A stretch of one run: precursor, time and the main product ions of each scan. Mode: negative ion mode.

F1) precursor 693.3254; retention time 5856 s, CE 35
msms = [(240.128, 56), (268.034, 750), (269.119, 999), (269.978, 65), (280.939, 54), (283.055, 65), (311.110, 106), (341.044, 51), (450.094, 49), (647.141, 69), (648.906, 72), (675.209, 64)]

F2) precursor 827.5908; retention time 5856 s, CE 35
msms = [(281.291, 999), (496.000, 75), (497.059, 164), (498.257, 152), (515.015, 44), (517.268, 174), (527.510, 64), (654.595, 77), (731.156, 52), (739.829, 48), (743.083, 150), (781.268, 863), (781.882, 536), (783.469, 184), (784.469, 114), (788.500, 387), (789.538, 139), (790.600, 331), (791.635, 545), (809.330, 86), (823.801, 68)]

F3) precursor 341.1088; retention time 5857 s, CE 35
msms = [(100.991, 71), (112.972, 291), (119.083, 117), (130.979, 52), (142.986, 121), (160.972, 376), (171.066, 43), (179.002, 999), (198.972, 75), (208.021, 70), (279.339, 87), (285.202, 62), (295.314, 60), (297.089, 183), (299.999, 73), (323.311, 705), (324.836, 140)]

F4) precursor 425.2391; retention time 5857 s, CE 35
msms = [(153.115, 93), (227.039, 77), (257.326, 91), (269.130, 113), (270.260, 151), (277.293, 102), (293.245, 94), (305.266, 45), (326.399, 72), (327.372, 203), (335.404, 192), (337.345, 211), (340.335, 64), (341.222, 117), (343.407, 462), (344.305, 148), (348.032, 120), (353.307, 319), (363.441, 102), (379.291, 479), (380.258, 93), (393.371, 74), (397.303, 48), (405.268, 111), (407.323, 999), (408.118, 376), (416.455, 170)]

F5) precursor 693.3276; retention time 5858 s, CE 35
msms = [(225.070, 59), (268.115, 696), (269.077, 999), (270.160, 94), (283.275, 46), (311.192, 142), (368.282, 51), (413.356, 46), (589.062, 65), (633.212, 75), (649.589, 59), (657.129, 88), (674.690, 44)]

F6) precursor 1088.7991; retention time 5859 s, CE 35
msms = [(665.640, 63), (758.471, 49), (759.353, 98), (920.589, 43), (1027.514, 91), (1037.755, 46), (1042.775, 425), (1043.792, 999), (1045.693, 153)]

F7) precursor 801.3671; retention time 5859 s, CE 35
msms = [(255.282, 48), (269.090, 999), (443.280, 47), (456.280, 56), (470.129, 69), (491.247, 68), (545.294, 78), (563.284, 363), (669.522, 539), (741.407, 93), (755.470, 142), (756.855, 61), (764.558, 55)]

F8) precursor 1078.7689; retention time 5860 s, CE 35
msms = [(748.285, 80), (749.505, 307), (750.503, 999), (1062.127, 42)]

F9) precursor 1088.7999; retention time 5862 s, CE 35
msms = [(491.349, 226), (502.605, 65), (713.605, 60), (724.492, 50), (726.628, 116), (728.424, 78), (740.889, 274), (741.781, 329), (759.339, 383), (776.494, 87), (790.685, 45), (821.547, 55), (837.044, 480), (873.514, 42), (1016.016, 73), (1024.671, 63), (1029.206, 165), (1043.835, 999), (1071.697, 163)]

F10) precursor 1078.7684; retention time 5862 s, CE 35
msms = [(748.701, 194), (749.556, 341), (750.676, 999), (926.541, 57), (996.665, 76), (1006.154, 60), (1018.058, 72), (1062.708, 60)]

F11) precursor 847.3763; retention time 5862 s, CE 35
msms = [(299.090, 190), (462.169, 188), (495.452, 186), (497.336, 245), (510.166, 140), (515.221, 999), (516.335, 700), (517.019, 281), (519.500, 633), (525.370, 423), (537.527, 141), (547.750, 181), (566.331, 477), (589.621, 314), (593.098, 193), (596.376, 446), (615.384, 509), (617.785, 262), (620.859, 338), (647.200, 227), (700.386, 684), (716.811, 141), (718.956, 187), (720.621, 187), (750.553, 529), (762.946, 273), (784.801, 235), (785.837, 185), (800.648, 369), (802.307, 512), (803.594, 140), (804.463, 463), (810.490, 159), (811.352, 152), (829.562, 507), (845.554, 223)]

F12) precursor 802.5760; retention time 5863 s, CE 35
msms = [(255.270, 55), (269.055, 999), (270.196, 294), (271.310, 64), (282.302, 163), (323.388, 63), (402.434, 45), (443.825, 51), (472.036, 53), (472.951, 43), (491.351, 77), (517.229, 63), (518.325, 51), (545.261, 100), (546.316, 194), (550.647, 78), (562.270, 51), (563.337, 182), (564.250, 249), (591.514, 54), (629.703, 87), (638.225, 54), (652.491, 100), (669.700, 119), (670.549, 336), (694.543, 41), (699.472, 48), (755.054, 70), (756.301, 697), (757.166, 53), (782.441, 42), (784.220, 65), (785.172, 53)]

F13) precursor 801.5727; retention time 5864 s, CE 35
msms = [(269.170, 999), (270.087, 46), (281.282, 187), (443.123, 69), (545.200, 82), (563.252, 183), (651.582, 64), (669.558, 408), (755.286, 177)]

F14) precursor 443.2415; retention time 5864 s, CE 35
msms = [(136.868, 172), (141.139, 54), (211.140, 87), (215.178, 53), (242.926, 381), (253.186, 84), (255.205, 75), (259.203, 153), (265.850, 54), (284.101, 70), (293.170, 95), (293.979, 99), (295.243, 158), (298.271, 152), (299.169, 59), (322.669, 82), (335.305, 117), (337.211, 113), (340.189, 69), (353.400, 289), (359.203, 68), (362.143, 60), (371.210, 204), (372.224, 82), (381.400, 88), (387.434, 999), (388.230, 79), (389.222, 288), (397.259, 189), (399.293, 477), (407.332, 324), (413.176, 149), (414.383, 84), (415.308, 201), (425.030, 365), (425.665, 597)]

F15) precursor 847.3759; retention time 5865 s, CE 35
msms = [(301.243, 354), (372.140, 188), (417.471, 82), (443.364, 192), (446.958, 276), (481.506, 115), (514.051, 60), (516.272, 999), (537.452, 321), (569.199, 119), (578.371, 218), (589.644, 149), (593.495, 94), (614.403, 179), (615.588, 129), (634.373, 393), (665.312, 82), (666.611, 335), (669.639, 205), (677.477, 113), (685.639, 178), (696.126, 100), (701.416, 170), (748.342, 104), (750.486, 843), (760.593, 124), (781.173, 542), (782.534, 183), (800.485, 350), (802.819, 441), (803.539, 95), (809.628, 388), (814.845, 559), (826.291, 339), (829.034, 601), (829.853, 310)]

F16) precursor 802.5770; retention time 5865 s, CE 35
msms = [(269.022, 999), (270.127, 436), (281.184, 174), (282.250, 114), (502.398, 69), (520.350, 42), (545.362, 93), (546.311, 148), (550.662, 108), (557.109, 43), (563.146, 319), (564.424, 200), (608.375, 50), (609.372, 50), (638.676, 61), (641.618, 49), (670.386, 737), (723.941, 88), (755.769, 291), (756.457, 781), (783.901, 100), (785.234, 41)]

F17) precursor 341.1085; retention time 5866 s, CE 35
msms = [(113.002, 166), (118.996, 157), (142.948, 217), (148.889, 42), (156.874, 48), (161.067, 157), (178.996, 849), (183.070, 41), (184.001, 157), (184.903, 62), (199.870, 80), (272.242, 120), (273.077, 52), (280.895, 42), (285.063, 234), (286.302, 63), (295.270, 101), (297.132, 210), (313.376, 45), (322.368, 468), (323.277, 999), (324.303, 51), (325.187, 398)]

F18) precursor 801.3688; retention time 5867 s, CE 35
msms = [(255.266, 153), (269.150, 999), (311.114, 68), (443.186, 95), (456.152, 54), (527.513, 40), (545.333, 132), (563.246, 494), (614.899, 54), (669.355, 532), (669.964, 40), (755.199, 171), (765.740, 48), (783.381, 45)]

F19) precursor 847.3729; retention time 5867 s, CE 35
msms = [(256.824, 108), (290.273, 135), (363.141, 332), (431.293, 474), (432.250, 63), (435.464, 83), (515.425, 248), (516.395, 861), (539.475, 241), (550.637, 199), (590.543, 571), (673.445, 114), (703.389, 594), (715.611, 121), (757.831, 267), (762.610, 217), (783.272, 91), (787.833, 123), (800.641, 499), (803.393, 511), (804.090, 618), (808.861, 188), (811.747, 439), (825.209, 999), (829.091, 617), (829.827, 153), (832.505, 454)]

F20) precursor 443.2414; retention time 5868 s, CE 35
msms = [(177.013, 74), (181.018, 67), (199.098, 101), (211.155, 93), (216.984, 91), (221.201, 70), (243.111, 318), (268.274, 76), (275.129, 72), (277.249, 203), (285.127, 258), (313.225, 74), (314.993, 67), (321.135, 74), (337.368, 107), (341.170, 64), (343.410, 86), (355.280, 109), (357.233, 75), (358.918, 85), (369.339, 139), (381.237, 84), (384.105, 67), (387.352, 586), (388.406, 209), (393.281, 65), (396.906, 110), (399.274, 603), (400.272, 175), (405.128, 104), (407.331, 316), (411.320, 176), (415.276, 139), (424.281, 151), (425.372, 999), (426.058, 94)]

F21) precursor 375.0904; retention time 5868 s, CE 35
msms = [(116.888, 999), (347.080, 44), (357.789, 149)]

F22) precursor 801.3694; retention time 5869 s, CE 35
msms = [(269.070, 999), (281.354, 171), (311.298, 63), (443.359, 42), (545.274, 148), (563.342, 210), (651.499, 61), (669.378, 404), (669.995, 43), (755.237, 89)]

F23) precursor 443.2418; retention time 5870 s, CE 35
msms = [(189.178, 123), (231.269, 72), (242.960, 487), (253.319, 171), (255.165, 96), (271.029, 124), (277.335, 157), (283.344, 85), (294.137, 89), (299.304, 159), (318.269, 82), (324.057, 180), (329.131, 186), (339.332, 146), (343.401, 112), (350.198, 152), (353.314, 451), (355.305, 220), (357.282, 207), (371.268, 426), (375.221, 107), (377.248, 156), (383.401, 154), (387.329, 767), (389.456, 346), (397.149, 534), (399.256, 697), (412.135, 121), (413.492, 428), (415.212, 240), (424.392, 377), (425.327, 999), (427.494, 71), (434.061, 81), (435.201, 79), (440.258, 74)]

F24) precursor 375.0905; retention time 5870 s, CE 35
msms = [(140.075, 63), (185.167, 63), (194.162, 172), (205.070, 316), (221.189, 350), (222.243, 115), (228.925, 115), (258.275, 213), (303.339, 104), (307.109, 215), (315.379, 170), (330.237, 289), (331.153, 368), (332.324, 570), (332.989, 639), (341.069, 349), (346.080, 159), (347.266, 149), (356.839, 801), (358.306, 999), (359.658, 124)]

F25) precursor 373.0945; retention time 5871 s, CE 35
msms = [(114.914, 999), (122.977, 46), (313.163, 42), (329.112, 125), (343.272, 75), (354.383, 206), (355.280, 896), (356.387, 81), (357.209, 158)]

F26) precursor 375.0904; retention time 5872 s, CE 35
msms = [(116.853, 999), (221.110, 41), (329.874, 56), (332.203, 65), (357.441, 86)]

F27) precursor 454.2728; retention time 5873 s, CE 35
msms = [(407.358, 98), (408.375, 999), (436.189, 69)]

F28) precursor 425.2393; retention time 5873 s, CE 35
msms = [(183.227, 43), (197.944, 41), (211.208, 81), (223.114, 50), (231.156, 76), (243.860, 81), (245.026, 96), (255.106, 40), (257.194, 57), (277.122, 73), (282.142, 53), (283.102, 44), (335.353, 264), (340.943, 78), (343.259, 75), (350.849, 155), (367.111, 91), (370.683, 255), (375.307, 162), (377.387, 96), (379.160, 472), (381.384, 586), (397.208, 76), (405.063, 76), (407.339, 999), (408.052, 158)]

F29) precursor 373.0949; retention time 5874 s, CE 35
msms = [(114.855, 601), (327.057, 57), (329.211, 169), (337.185, 41), (355.231, 999), (356.192, 41), (357.211, 55)]

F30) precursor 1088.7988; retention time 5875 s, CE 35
msms = [(397.393, 94), (461.273, 41), (501.076, 121), (502.441, 63), (516.234, 81), (741.724, 84), (758.477, 109), (759.609, 178), (789.440, 110), (790.697, 136), (828.478, 59), (839.766, 61), (891.390, 49), (945.271, 82), (953.390, 123), (957.466, 152), (963.231, 53), (981.041, 43), (984.926, 41), (1029.890, 57), (1042.713, 145), (1043.759, 999), (1053.577, 66), (1071.574, 108), (1072.661, 82)]

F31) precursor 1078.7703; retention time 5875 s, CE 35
msms = [(748.650, 487), (749.773, 593), (750.571, 999), (1062.826, 206)]

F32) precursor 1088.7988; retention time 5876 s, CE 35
msms = [(759.442, 164), (760.369, 241), (789.462, 104), (837.886, 105), (1043.924, 684), (1044.640, 999), (1064.044, 96), (1067.514, 94), (1072.419, 137), (1075.872, 170)]

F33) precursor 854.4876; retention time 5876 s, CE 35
msms = [(478.486, 81), (524.153, 93), (587.151, 48), (683.343, 59), (759.629, 64), (808.560, 572), (809.528, 999), (811.480, 104), (836.974, 49), (837.732, 59)]

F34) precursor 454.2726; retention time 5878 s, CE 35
msms = [(408.277, 999)]

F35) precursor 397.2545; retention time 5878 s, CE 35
msms = [(131.059, 99), (159.825, 60), (191.216, 66), (193.007, 142), (195.048, 236), (246.853, 111), (264.183, 95), (267.124, 182), (274.315, 122), (283.092, 282), (293.309, 92), (306.909, 100), (310.039, 117), (313.860, 341), (329.327, 90), (335.350, 79), (337.415, 364), (340.303, 148), (351.369, 273), (352.330, 239), (353.029, 999), (353.706, 213), (354.358, 56), (355.294, 76), (356.898, 123), (361.274, 285), (364.705, 330), (377.389, 338), (379.258, 831), (380.060, 920)]

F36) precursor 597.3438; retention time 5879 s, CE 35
msms = [(249.006, 118), (283.249, 71), (363.333, 62), (523.516, 40), (539.626, 67), (553.381, 159), (561.421, 45), (578.904, 108), (579.596, 999)]

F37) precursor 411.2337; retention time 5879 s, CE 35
msms = [(138.974, 45), (241.016, 59), (259.048, 57), (288.768, 63), (309.167, 47), (310.952, 54), (319.253, 95), (339.375, 999), (349.422, 246), (352.975, 120), (357.254, 169), (367.305, 669), (390.438, 330), (391.379, 263), (393.406, 538), (395.278, 96), (406.734, 46)]

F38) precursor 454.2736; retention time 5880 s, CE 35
msms = [(408.314, 999), (436.069, 55)]

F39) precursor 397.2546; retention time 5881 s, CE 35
msms = [(130.986, 55), (137.133, 59), (195.091, 161), (251.077, 48), (256.064, 57), (268.958, 84), (312.911, 70), (323.309, 63), (325.314, 406), (328.950, 114), (343.411, 999), (355.298, 192), (359.167, 186), (361.180, 234), (362.059, 43), (369.106, 242), (375.085, 63), (377.333, 64), (379.208, 744), (379.933, 554)]

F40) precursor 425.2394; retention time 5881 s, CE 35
msms = [(130.829, 78), (173.137, 96), (198.934, 120), (247.280, 53), (251.252, 195), (253.184, 172), (287.164, 51), (292.932, 134), (295.283, 159), (309.332, 50), (324.294, 76), (337.368, 69), (341.127, 334), (344.201, 155), (367.149, 81), (369.240, 54), (370.751, 112), (379.339, 871), (381.135, 999), (384.279, 64), (389.294, 159), (397.251, 172), (398.375, 66), (405.191, 47), (407.360, 845), (416.132, 78)]

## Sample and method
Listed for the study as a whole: Petroselinum crispum, blank sample
Mass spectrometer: LTQ-FT (Thermo Fisher Scientific)
Sample: organism: Petroselinum crispum; treatment: cultivation shelf grown, 34S labeled; cultivar: Paramount; tissue: root
Study: LC-MS analysis of parsley
